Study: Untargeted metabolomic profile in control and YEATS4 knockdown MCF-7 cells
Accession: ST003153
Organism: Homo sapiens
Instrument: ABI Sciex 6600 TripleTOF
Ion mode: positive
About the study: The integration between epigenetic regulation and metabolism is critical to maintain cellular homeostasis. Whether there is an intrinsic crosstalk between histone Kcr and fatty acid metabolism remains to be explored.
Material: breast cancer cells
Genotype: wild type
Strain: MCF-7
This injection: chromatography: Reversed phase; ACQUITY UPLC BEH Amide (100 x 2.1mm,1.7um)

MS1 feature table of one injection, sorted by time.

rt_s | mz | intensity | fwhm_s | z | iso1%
367 | 403.149 | 3.9e3 | 4 | - | -
367 | 505.187 | 2.6e3 | 4 | - | -
367 | 610.209 | 2.0e3 | 4 | - | -
367 | 902.368 | 2.0e3 | 3 | - | -
367 | 616.226 | 1.6e3 | 3 | - | -
367 | 329.016 | 1.6e3 | 10 | - | -
367 | 70.067 | 1.5e4 | 4 | - | -
367 | 214.066 | 1.1e4 | 3 | - | -
367 | 115.090 | 7.6e3 | 4 | - | -
367 | 493.163 | 7.3e3 | 3 | 1 | 29
367 | 122.074 | 6.6e3 | 5 | - | -
367 | 114.058 | 4.1e3 | 5 | - | -
367 | 386.134 | 3.9e3 | 5 | - | -
367 | 674.278 | 3.5e3 | 3 | - | -
367 | 236.999 | 2.7e3 | 4 | - | -
367 | 367.213 | 2.7e3 | 7 | - | -
367 | 432.238 | 2.4e3 | 8 | - | -
368 | 169.063 | 6.6e3 | 5 | - | -
368 | 116.073 | 6.5e3 | 9 | - | -
368 | 841.444 | 5.6e3 | 3 | - | -
368 | 658.406 | 4.3e3 | 5 | 1 | 47
368 | 132.079 | 3.4e3 | 4 | - | -
368 | 266.125 | 2.9e3 | 4 | - | -
368 | 185.030 | 2.5e3 | 4 | - | -
368 | 310.187 | 1.9e3 | 8 | - | -
369 | 149.028 | 8.0e3 | 21 | - | -
369 | 178.065 | 6.5e3 | 4 | - | -
369 | 371.330 | 3.6e3 | 7 | - | -
369 | 144.051 | 3.1e3 | 6 | - | -
369 | 724.274 | 2.9e3 | 3 | - | -
369 | 152.036 | 2.5e3 | 9 | - | -
369 | 547.320 | 2.4e3 | 6 | - | -
369 | 181.063 | 2.2e3 | 3 | - | -
369 | 565.325 | 2.2e3 | 3 | 2 | 50
369 | 270.155 | 1.8e3 | 24 | - | -
369 | 614.365 | 1.8e3 | 8 | 1 | 34
369 | 369.230 | 1.7e3 | 6 | - | -
369 | 247.105 | 1.6e3 | 3 | - | -
369 | 467.157 | 1.2e4 | 5 | 1 | 16
369 | 148.083 | 9.5e3 | 4 | - | -
369 | 517.148 | 5.9e3 | 3 | - | -
369 | 429.262 | 5.1e3 | 3 | 1 | 22
369 | 101.074 | 3.9e3 | 12 | - | -
369 | 483.127 | 3.2e3 | 3 | - | -
369 | 1107.664 | 3.0e3 | 4 | 1 | 69
369 | 129.069 | 2.8e3 | 31 | - | -
369 | 272.028 | 1.7e3 | 6 | - | -
369 | 108.058 | 1.7e3 | 4 | - | -
369 | 330.141 | 1.6e3 | 4 | - | -
369 | 507.157 | 1.6e3 | 3 | - | -
369 | 879.496 | 1.6e3 | 4 | 2 | 102
370 | 304.173 | 1.2e4 | 3 | 1 | 17
370 | 495.167 | 5.5e3 | 3 | 1 | 17
370 | 211.151 | 4.8e3 | 5 | - | -
370 | 276.011 | 2.0e3 | 4 | - | -
370 | 554.331 | 1.9e3 | 4 | 2 | 46
370 | 915.528 | 1.8e3 | 3 | - | -
370 | 320.049 | 7.0e3 | 3 | - | -
370 | 429.075 | 6.8e3 | 3 | - | -
370 | 644.141 | 5.8e3 | 3 | - | -
370 | 88.041 | 5.7e3 | 3 | - | -
370 | 439.123 | 4.3e3 | 3 | 1 | 16
370 | 461.102 | 2.5e3 | 3 | - | -
370 | 389.066 | 2.2e3 | 3 | - | -
370 | 666.123 | 2.2e3 | 3 | - | -
370 | 398.220 | 1.7e3 | 4 | - | -
370 | 313.128 | 1.5e3 | 6 | - | -
371 | 684.151 | 9.5e3 | 3 | 1 | 21
371 | 943.183 | 9.5e3 | 3 | 1 | 26
371 | 475.102 | 9.2e3 | 3 | - | -
371 | 921.199 | 8.4e3 | 3 | - | -
371 | 690.167 | 8.4e3 | 3 | 1 | 21
371 | 176.999 | 7.9e3 | 3 | - | -
371 | 883.247 | 7.8e3 | 3 | 1 | 27
371 | 668.182 | 7.2e3 | 3 | - | -
371 | 173.026 | 6.8e3 | 3 | - | -
371 | 706.133 | 6.3e3 | 3 | - | -
371 | 712.150 | 5.7e3 | 4 | - | -
371 | 646.200 | 5.7e3 | 3 | - | -
371 | 899.215 | 4.7e3 | 3 | - | -
371 | 469.084 | 4.4e3 | 3 | 1 | 16
371 | 728.119 | 3.6e3 | 4 | - | -
371 | 62.061 | 3.4e3 | 3 | - | -
371 | 698.152 | 3.3e3 | 3 | - | -
371 | 357.228 | 3.1e3 | 4 | - | -
371 | 959.153 | 2.4e3 | 3 | - | -
371 | 171.102 | 2.2e3 | 14 | - | -
371 | 476.252 | 2.2e3 | 3 | - | -
371 | 906.227 | 2.1e3 | 3 | - | -
371 | 491.074 | 1.9e3 | 3 | - | -
372 | 965.168 | 8.9e3 | 4 | 1 | 30
372 | 927.211 | 6.4e3 | 3 | - | -
372 | 251.133 | 5.7e3 | 14 | - | -
372 | 233.084 | 5.7e3 | 3 | - | -
372 | 255.069 | 5.1e3 | 3 | - | -
372 | 949.193 | 4.7e3 | 4 | - | -
372 | 734.133 | 4.0e3 | 3 | 1 | 31
372 | 702.382 | 3.5e3 | 3 | 2 | 55
372 | 497.085 | 3.4e3 | 4 | - | -
372 | 449.223 | 2.9e3 | 3 | - | -
372 | 1180.231 | 2.8e3 | 3 | 1 | 39
372 | 981.144 | 2.7e3 | 4 | - | -
372 | 701.882 | 2.5e3 | 3 | - | -
372 | 413.771 | 2.4e3 | 7 | 2 | 48
372 | 709.143 | 2.0e3 | 3 | - | -
372 | 826.538 | 1.9e3 | 5 | 1 | 53
372 | 929.206 | 1.7e3 | 3 | - | -
372 | 404.128 | 1.7e3 | 3 | - | -
372 | 987.160 | 1.7e3 | 4 | - | -
372 | 750.108 | 1.6e3 | 4 | - | -
372 | 703.396 | 1.6e3 | 3 | - | -
372 | 720.135 | 1.6e3 | 3 | - | -
372 | 232.173 | 1.5e3 | 3 | - | -
373 | 83.062 | 1.2e4 | 11 | - | -
373 | 361.222 | 6.4e3 | 3 | - | -
373 | 93.047 | 6.2e3 | 11 | - | -
373 | 95.063 | 5.1e3 | 8 | - | -
373 | 186.014 | 7.2e3 | 6 | - | -
373 | 384.201 | 3.0e3 | 6 | - | -
374 | 293.096 | 5.2e3 | 3 | - | -
374 | 480.133 | 4.3e3 | 3 | - | -
374 | 808.178 | 3.7e3 | 3 | - | -
374 | 355.056 | 2.9e3 | 3 | - | -
374 | 256.102 | 2.3e3 | 2 | - | -
374 | 147.619 | 2.2e3 | 4 | - | -
374 | 129.661 | 2.2e3 | 9 | - | -
374 | 387.111 | 1.8e3 | 4 | - | -
374 | 541.195 | 1.8e3 | 3 | - | -
374 | 436.166 | 1.7e3 | 5 | - | -
374 | 348.084 | 1.5e3 | 3 | - | -
375 | 214.066 | 6.9e3 | 5 | - | -
375 | 263.096 | 5.1e3 | 3 | - | -
375 | 192.030 | 3.2e3 | 3 | - | -
375 | 151.052 | 2.6e3 | 9 | - | -
375 | 81.047 | 2.4e3 | 36 | - | -
375 | 129.663 | 1.5e3 | 6 | - | -
375 | 317.195 | 7.2e3 | 3 | - | -
375 | 429.176 | 5.9e3 | 3 | 1 | 21
375 | 445.152 | 2.9e3 | 3 | - | -
375 | 161.096 | 2.4e3 | 3 | - | -
375 | 407.193 | 1.9e3 | 3 | - | -
375 | 887.497 | 1.7e3 | 3 | - | -
375 | 361.702 | 1.5e3 | 4 | - | -
376 | 246.190 | 9.8e3 | 3 | - | -
376 | 418.257 | 5.9e3 | 3 | 1 | 18
376 | 366.126 | 4.9e3 | 3 | - | -
376 | 645.830 | 2.7e3 | 3 | 2 | 70
377 | 405.160 | 8.7e3 | 3 | - | -
377 | 493.111 | 5.1e3 | 5 | - | -
377 | 203.055 | 2.6e3 | 6 | - | -
377 | 201.023 | 2.5e3 | 10 | - | -
377 | 603.272 | 2.5e3 | 4 | - | -
377 | 653.147 | 1.6e4 | 5 | 1 | 30
377 | 637.183 | 1.3e4 | 4 | 1 | 29
377 | 307.163 | 1.1e4 | 5 | - | -
377 | 177.039 | 1.1e4 | 6 | - | -
377 | 659.165 | 8.4e3 | 6 | - | -
377 | 490.196 | 4.4e3 | 7 | - | -
377 | 830.449 | 3.0e3 | 3 | 1 | 64
377 | 276.129 | 2.7e3 | 4 | - | -
377 | 164.023 | 2.6e3 | 4 | - | -
377 | 843.388 | 2.3e3 | 3 | - | -
378 | 245.068 | 9.0e3 | 5 | - | -
378 | 144.016 | 5.0e3 | 3 | - | -
378 | 340.095 | 3.0e3 | 4 | - | -
378 | 386.085 | 2.5e3 | 5 | - | -
378 | 356.089 | 2.5e3 | 6 | - | -
378 | 982.228 | 2.3e3 | 5 | - | -
378 | 838.199 | 2.2e3 | 6 | 1 | 52
378 | 973.257 | 2.1e3 | 3 | - | -
378 | 178.511 | 2.0e3 | 4 | - | -
378 | 537.191 | 1.9e3 | 3 | - | -
378 | 446.255 | 1.9e3 | 5 | - | -
378 | 758.257 | 1.5e3 | 9 | - | -
378 | 680.384 | 1.5e3 | 5 | - | -
378 | 998.192 | 1.5e3 | 5 | 1 | 67
378 | 865.369 | 1.5e3 | 3 | - | -
379 | 88.041 | 1.2e4 | 4 | - | -
379 | 479.094 | 6.7e3 | 4 | 1 | 17
379 | 208.177 | 4.5e3 | 33 | - | -
379 | 299.183 | 3.7e3 | 10 | - | -
379 | 215.056 | 3.6e3 | 4 | - | -
379 | 460.261 | 2.8e3 | 3 | - | -
379 | 364.141 | 2.7e3 | 6 | - | -
379 | 125.094 | 2.7e3 | 7 | - | -
379 | 661.163 | 2.1e3 | 5 | - | -
379 | 676.129 | 2.0e3 | 6 | 1 | 57
379 | 187.061 | 1.6e3 | 5 | - | -
379 | 519.103 | 1.5e3 | 5 | - | -
379 | 332.081 | 1.3e4 | 6 | - | -
379 | 391.232 | 5.8e3 | 3 | - | -
379 | 613.183 | 5.8e3 | 8 | 1 | 31
379 | 362.099 | 5.4e3 | 3 | - | -
379 | 675.135 | 4.7e3 | 6 | - | -
379 | 241.138 | 4.4e3 | 4 | - | -
379 | 681.149 | 3.8e3 | 6 | 1 | 47
379 | 660.168 | 3.6e3 | 6 | - | -
379 | 322.082 | 3.4e3 | 4 | - | -
379 | 715.366 | 3.0e3 | 4 | 1 | 67
379 | 1004.212 | 2.6e3 | 7 | 1 | 36
